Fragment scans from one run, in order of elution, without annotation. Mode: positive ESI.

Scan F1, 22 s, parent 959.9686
strong (>30%): 957.976 959.971
medium (5-30%): 104.107 176.068 186.076 211.965 277.072 278.039 358.963 454.074 479.086 481.860 482.938 531.098 539.945 566.666 572.042 584.987 745.530 749.091 891.881 929.069

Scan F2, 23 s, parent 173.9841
strong (>30%): 155.974 173.982
medium (5-30%): 81.034 111.984 113.940 116.073 127.037 127.094 132.952 139.072 146.027 147.049 148.041 150.967 165.005
weak (<5%): 97.026 129.995 133.925 146.997 158.013 165.063 168.982

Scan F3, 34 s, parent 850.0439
strong (>30%): 808.004 850.054
medium (5-30%): 236.946 245.937 247.932 248.920 258.073 274.949 327.071 378.994 556.544 584.437 586.737 648.950 675.968 693.996 699.101 709.828 710.153 710.484 808.999 809.050

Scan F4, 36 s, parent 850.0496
strong (>30%): 807.996
medium (5-30%): 239.957 245.938 268.007 320.871 322.995 339.877 411.922 425.113 451.958 461.854 606.963 647.096 684.067 713.021 737.776 789.940 802.827 809.013 850.038
weak (<5%): 204.062 276.974

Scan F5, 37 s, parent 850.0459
strong (>30%): 808.003 850.050
medium (5-30%): 176.071 312.843 317.950 335.946 451.962 456.799 487.920 563.962 587.962 589.888 602.161 646.095 675.982 808.995 810.011
weak (<5%): 158.998 273.918 399.024 435.166 682.816

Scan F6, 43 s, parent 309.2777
strong (>30%): 263.233 274.089 309.280
medium (5-30%): 97.098 105.071 109.099 111.118 113.033 119.086 121.101 135.117 137.136 139.110 143.106 161.132 165.156 177.034 177.942 213.187 245.213 251.065 307.258

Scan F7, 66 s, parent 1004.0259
strong (>30%): 943.993
medium (5-30%): 84.082 357.167 358.873 376.459 532.909 543.930 559.111 608.739 613.215 616.992 632.839 677.038 681.921 692.720 693.640 735.675 811.340 925.066 938.478 940.893 945.012

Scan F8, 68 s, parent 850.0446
strong (>30%): 808.002 809.011 850.038
medium (5-30%): 165.941 193.992 256.964 267.950 297.930 361.956 389.999 396.854 401.167 402.988 429.914 449.939 449.968 484.811 563.957 675.987 695.987 803.758 815.624

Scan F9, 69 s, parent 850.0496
strong (>30%): 807.998 850.058
medium (5-30%): 165.940 243.939 247.931 294.175 356.000 359.948 512.960 543.950 563.973 578.279 642.581 655.986 676.312 740.573 788.807 807.865 808.149 808.470 809.013 840.387

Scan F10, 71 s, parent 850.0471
strong (>30%): 808.007
medium (5-30%): 236.969 246.914 319.930 324.967 331.213 471.961 538.138 613.955 675.971 709.192 709.970 808.720 809.008 815.321
weak (<5%): 160.036 229.072 370.682 407.127 451.959 648.034 655.967

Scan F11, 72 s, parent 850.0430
strong (>30%): 807.995 850.040
medium (5-30%): 135.001 227.926 243.941 245.942 250.913 257.932 381.948 432.945 440.002 517.921 582.010 583.980 588.416 621.921 675.985 690.160 700.499 731.654 809.010 847.108

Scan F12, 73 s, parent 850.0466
strong (>30%): 808.006 850.047
medium (5-30%): 204.092 241.950 253.108 283.083 331.247 332.031 419.989 501.011 543.103 563.992 583.954 583.995 608.520 622.046 674.112 675.967 696.018 700.239 808.997 810.008

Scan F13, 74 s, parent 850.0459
strong (>30%): 807.997 850.043
medium (5-30%): 256.964 319.937 339.940 429.948 451.948 535.014 543.819 564.964 583.961 602.878 655.893 675.990 676.990 694.027 718.789 753.298 768.938 807.924 809.001 810.005

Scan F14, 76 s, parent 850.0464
strong (>30%): 808.002 808.997 850.042
medium (5-30%): 199.062 225.924 254.012 260.974 287.996 317.947 365.918 394.986 422.872 439.307 502.334 543.950 552.031 604.998 609.357 674.160 675.978 743.617 812.931

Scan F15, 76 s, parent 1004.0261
strong (>30%): 943.989
medium (5-30%): 83.064 201.070 277.112 382.116 442.967 449.109 493.419 555.291 657.531 682.857 694.876 727.763 792.911 797.278 840.406 849.762 882.021 903.854 945.057 947.986 949.750

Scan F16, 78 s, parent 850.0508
strong (>30%): 807.993 850.043
medium (5-30%): 227.924 245.940 295.947 312.860 321.216 389.453 407.870 493.884 579.417 623.107 625.968 675.995 676.988 693.431 710.882 722.952 728.583 807.921 808.993 809.043

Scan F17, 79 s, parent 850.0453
strong (>30%): 808.004 850.051
medium (5-30%): 167.937 245.934 247.936 266.931 287.996 320.931 389.929 482.011 595.015 673.214 673.883 689.208 710.465 752.849 766.978 786.737 792.849 801.812 807.930 808.989

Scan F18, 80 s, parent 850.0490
strong (>30%): 807.999 850.049
medium (5-30%): 175.989 228.025 234.970 245.946 299.929 329.964 359.941 391.940 523.955 543.992 553.758 563.892 563.967 630.424 654.133 675.991 701.209 738.742 746.350 809.004

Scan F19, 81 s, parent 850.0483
strong (>30%): 808.003 850.042
medium (5-30%): 111.978 212.911 240.121 251.195 258.961 267.919 308.960 339.939 350.982 513.373 533.080 542.953 543.961 563.973 618.101 643.157 676.974 677.993 806.454 808.994

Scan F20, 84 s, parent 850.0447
strong (>30%): 808.000
medium (5-30%): 145.994 185.946 315.953 337.096 345.985 346.986 352.933 357.953 496.887 505.843 544.826 563.953 566.877 567.842 635.967 675.984 677.981 732.784 791.591 809.033 850.037

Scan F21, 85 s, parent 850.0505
strong (>30%): 808.003 850.050
medium (5-30%): 233.981 250.079 317.942 359.941 368.979 374.087 383.104 461.843 502.978 510.466 535.002 543.966 626.667 676.003 695.013 695.981 699.689 708.183 807.906 809.000

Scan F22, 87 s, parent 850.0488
strong (>30%): 808.006 850.052
medium (5-30%): 152.997 310.126 319.032 344.894 411.951 509.879 513.852 563.953 568.945 629.392 655.966 675.976 677.006 689.522 692.355 742.244 779.981 787.996 807.938 809.015

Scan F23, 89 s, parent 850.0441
strong (>30%): 808.003 850.046
medium (5-30%): 161.031 245.936 246.931 332.072 387.020 390.073 416.349 419.111 443.960 534.085 612.601 630.862 665.390 675.995 679.585 694.097 809.012 811.184
weak (<5%): 256.868 299.064

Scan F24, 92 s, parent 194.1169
strong (>30%): 194.115
medium (5-30%): 102.056 134.075 139.047 150.931 150.969 153.007 170.967 172.016 174.967 182.114
weak (<5%): 114.063 134.996 135.043 136.055 149.983 159.097 166.980 188.922

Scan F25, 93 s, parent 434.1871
strong (>30%): 434.188
medium (5-30%): 143.048 146.048 147.077 159.061 169.095 171.146 194.097 207.057 235.059 246.022 257.200 274.031 296.791 323.156 341.065 359.179 380.050 382.081 389.154 416.174 429.527

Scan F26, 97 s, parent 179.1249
strong (>30%): 119.050 179.125
medium (5-30%): 91.056 98.999 104.044 119.071 133.028 133.089 134.999 153.008 158.017

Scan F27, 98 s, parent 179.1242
strong (>30%): 119.049 140.004 156.007 179.125
medium (5-30%): 91.044 116.986 129.981 136.968 139.935 151.091 155.973 176.029

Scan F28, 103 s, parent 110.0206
strong (>30%): 78.003 87.003 96.008 97.008 97.029 97.990 99.016 105.014 110.019

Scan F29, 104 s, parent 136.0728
strong (>30%): 136.073
medium (5-30%): 135.037 136.027 136.050

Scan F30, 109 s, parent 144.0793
strong (>30%): 144.081
medium (5-30%): 122.106 129.057

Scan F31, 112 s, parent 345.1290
strong (>30%): 343.189 345.127
medium (5-30%): 85.030 123.043 132.045 136.069 148.040 155.071 168.077 181.132 187.079 209.130 229.054 246.226 251.101 269.004 284.124 285.140 301.152 325.078 325.667 327.119

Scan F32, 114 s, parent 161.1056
strong (>30%): 144.080
medium (5-30%): 97.968 113.966 137.110 138.099 144.051 145.080 151.068 161.104
weak (<5%): 84.978 133.058 135.055 135.989 143.070

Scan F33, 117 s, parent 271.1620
strong (>30%): 271.159
medium (5-30%): 86.100 121.064 125.025 156.076 157.138 164.013 171.111 171.145 181.093 192.097 203.089 204.087 205.092 213.141 218.128 219.174 220.029 225.111 239.119 258.083 265.061

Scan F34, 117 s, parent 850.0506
strong (>30%): 807.994 808.997 850.056
medium (5-30%): 154.062 175.985 213.124 249.113 448.960 466.086 493.563 542.194 543.954 566.725 567.611 583.880 635.231 646.113 675.982 682.044 711.479 810.000 846.397

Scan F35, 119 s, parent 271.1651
strong (>30%): 271.163
medium (5-30%): 136.078 144.984 171.121 220.076 230.039
weak (<5%): 100.057 126.097 129.102 144.101 145.081 146.058 152.071 153.101 163.076 179.032 204.061 224.059 226.137 229.013 252.097 264.024

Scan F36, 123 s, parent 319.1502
strong (>30%): 231.076 259.119 277.130 319.151
medium (5-30%): 103.097 128.048 138.093 140.997 154.063 162.057 175.084 200.145 202.048 247.099 251.020 256.140 259.086 287.051 301.147 302.117 312.661 317.168

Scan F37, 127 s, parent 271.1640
strong (>30%): 271.163
medium (5-30%): 107.082 124.082 141.065 144.105 152.071 155.086 178.019 182.088 200.992 204.011 209.057 210.086 213.019 216.057 229.090 240.031 243.049 249.048 252.162 254.254 258.177

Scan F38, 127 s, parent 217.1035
strong (>30%): 155.974 173.982 217.102
medium (5-30%): 101.106 115.968 121.106 130.085 131.083 132.958 142.944 150.965 151.937 173.069 174.963 175.013 183.010 192.125 194.998 203.003 208.110 212.046

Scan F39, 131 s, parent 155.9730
strong (>30%): 132.959 150.966 155.972
medium (5-30%): 111.019 111.982 114.966 115.022 125.952 129.992 139.070 140.006 150.013 154.041

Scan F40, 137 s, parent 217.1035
strong (>30%): 217.103
medium (5-30%): 103.980 107.094 108.962 116.993 118.062 132.002 137.133 142.981 147.074 155.965 173.127 173.946 173.982 174.973 177.055 177.134 186.118 192.962 193.116 195.026 204.080

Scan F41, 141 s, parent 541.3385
strong (>30%): 191.071 541.338
medium (5-30%): 129.139 192.068 377.254 458.261
weak (<5%): 151.071 155.119 186.991 196.182 248.124 303.168 319.196 320.206 351.269 362.248 395.671 460.153 479.236 498.514 516.514 538.214

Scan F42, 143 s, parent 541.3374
strong (>30%): 507.494 541.337
medium (5-30%): 121.078 153.065 163.075 191.068 214.054 266.033 296.099 303.167 339.003 342.105 360.148 377.255 402.131 421.224 458.269 488.471 519.000 539.108 539.238 539.316

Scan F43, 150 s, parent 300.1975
strong (>30%): 300.198
medium (5-30%): 116.069 123.117 141.123 142.130 145.064 159.060 193.138 200.107 202.102 208.154 212.103 216.121 221.079 225.087 227.082 235.118 236.007 252.131 255.065 277.111 279.013

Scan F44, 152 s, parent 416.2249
strong (>30%): 202.105 416.228
medium (5-30%): 123.119 134.093 145.047 152.064 177.107 178.090 201.121 203.116 216.121 222.137 223.109 237.074 251.100 255.062 281.078 300.197 318.161 368.804 372.231 414.217

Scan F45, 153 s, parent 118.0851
strong (>30%): 118.086
medium (5-30%): 100.111

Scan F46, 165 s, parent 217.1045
strong (>30%): 217.102
medium (5-30%): 85.066 117.067 132.956 139.108 150.966 151.941 155.969 158.027 188.140 190.047 193.844 199.113 204.047 210.946 211.085
weak (<5%): 198.142 199.094 210.992

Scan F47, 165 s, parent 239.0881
strong (>30%): 239.086
medium (5-30%): 107.088 114.065 122.097 123.055 152.959 155.969 173.980 175.078 190.061 191.996 195.042 195.960 198.045 205.839 206.806 207.000 218.034 219.070 220.063 220.102 221.055

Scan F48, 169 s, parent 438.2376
strong (>30%): 147.043 204.103 292.199 438.240
medium (5-30%): 201.052 201.107 205.103 225.078 256.059 257.057 275.175 298.103 299.114 302.177 308.067 331.229 385.688 422.165 423.163 423.206 436.197 436.228

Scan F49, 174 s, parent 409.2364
strong (>30%): 409.235
medium (5-30%): 75.045 86.097 110.071 120.081 129.102 188.066 209.130 217.133 233.161 245.127 288.082 322.185 343.176 390.147 407.202
weak (<5%): 217.111 276.174 279.102 319.075 353.043 399.692

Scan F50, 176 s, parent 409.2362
strong (>30%): 409.236
medium (5-30%): 110.070 120.079 129.100 233.165
weak (<5%): 86.095 87.099 121.083 132.103 181.096 209.103 216.134 217.132 245.130 246.136 251.149 274.153 323.186 338.143 341.201 407.213 407.242

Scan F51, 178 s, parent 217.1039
strong (>30%): 217.101
medium (5-30%): 98.972 111.042 116.976 142.952 153.007 155.977 159.077 171.072 173.985 177.056 184.137 187.990 192.977 193.994 199.099 200.925 212.984

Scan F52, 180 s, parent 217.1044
strong (>30%): 217.104
medium (5-30%): 88.954 107.085 132.959 150.963 151.951 157.067 159.080 168.050 171.083 173.987 175.986 182.096 188.030 191.976 192.974 193.043 193.078 212.011

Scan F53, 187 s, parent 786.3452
strong (>30%): 306.144 786.350
medium (5-30%): 136.076 147.060 187.092 188.070 206.096 245.917 263.808 273.121 319.143 387.197 409.065 436.187 481.205 554.237 587.299 606.260 674.256 777.180 780.706 783.992

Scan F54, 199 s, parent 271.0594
strong (>30%): 271.056
medium (5-30%): 81.065 109.061 139.987 152.110 165.070 184.116 188.066 193.015 195.074 197.052 210.066 213.147 215.025 215.072 224.940 229.049 233.081 233.144 244.058 247.023 253.208

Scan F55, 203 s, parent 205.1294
strong (>30%): 205.129
medium (5-30%): 121.964 147.042 172.047 178.116 179.033 188.117 194.040 194.235 197.034 203.048
weak (<5%): 127.090 165.032 170.127 203.081

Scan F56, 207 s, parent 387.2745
strong (>30%): 205.129
medium (5-30%): 82.065 109.102 146.063 163.113 165.052 187.146 212.046 234.280 240.098 247.095 277.096 290.211 310.189 316.054 329.296 355.720 365.392 367.092 372.226 385.148 385.210

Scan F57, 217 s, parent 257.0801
strong (>30%): 257.081
medium (5-30%): 123.043 135.042 139.108 155.977 173.987 204.050 204.089 206.958 213.083 215.992 223.111 233.059 233.998 239.073 239.149
weak (<5%): 124.045 133.085 197.003 210.987 240.153 255.063

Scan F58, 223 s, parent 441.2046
strong (>30%): 145.028 177.053 265.154 441.203
medium (5-30%): 106.974 178.060 191.141 220.085 224.088 232.124 248.124 272.111 276.201 286.154 287.052 293.115 313.176 331.060 375.212 420.015 439.229 439.261

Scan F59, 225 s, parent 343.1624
strong (>30%): 343.158
medium (5-30%): 95.048 97.064 105.036 108.081 122.061 140.064 149.984 153.136 156.137 160.134 161.137 163.073 185.134 262.070 263.139 267.141 296.184 324.129 326.167 341.217 341.279

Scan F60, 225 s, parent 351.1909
strong (>30%): 164.070 182.080
medium (5-30%): 124.074 136.078 226.050 351.194
weak (<5%): 81.074 121.099 141.066 163.077 165.071 175.152 183.072 209.132 259.208 288.173 295.222 297.179 297.245 332.126 337.141 347.173

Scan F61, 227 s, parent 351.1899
strong (>30%): 164.069 182.081
medium (5-30%): 81.068 124.075 136.072 165.078 183.086 210.112 286.077
weak (<5%): 86.096 89.060 166.049 172.003 175.089 177.125 194.049 211.006 212.102 249.097 275.196 313.239 332.217

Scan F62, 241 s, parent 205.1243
strong (>30%): 205.124
medium (5-30%): 119.086 121.029 134.057 145.099 158.975 160.053 164.029 164.110 180.981 187.064 187.114 188.117

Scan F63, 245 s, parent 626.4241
strong (>30%): 626.422
medium (5-30%): 115.086 182.091 197.129 198.114 199.181 215.138 227.147 227.174 265.163 298.210 299.215 311.207 412.295 500.090 513.334 521.677 553.376 611.342 623.026 623.286 624.236

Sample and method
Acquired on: maXis
Study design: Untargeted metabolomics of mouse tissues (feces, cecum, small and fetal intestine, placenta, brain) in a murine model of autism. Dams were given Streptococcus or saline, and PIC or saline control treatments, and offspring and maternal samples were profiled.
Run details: run type: pooled QC
Dataset: CalTech murine model autism study
Tags: mouse, autism, fecal, brain, placenta, intestine
Accession: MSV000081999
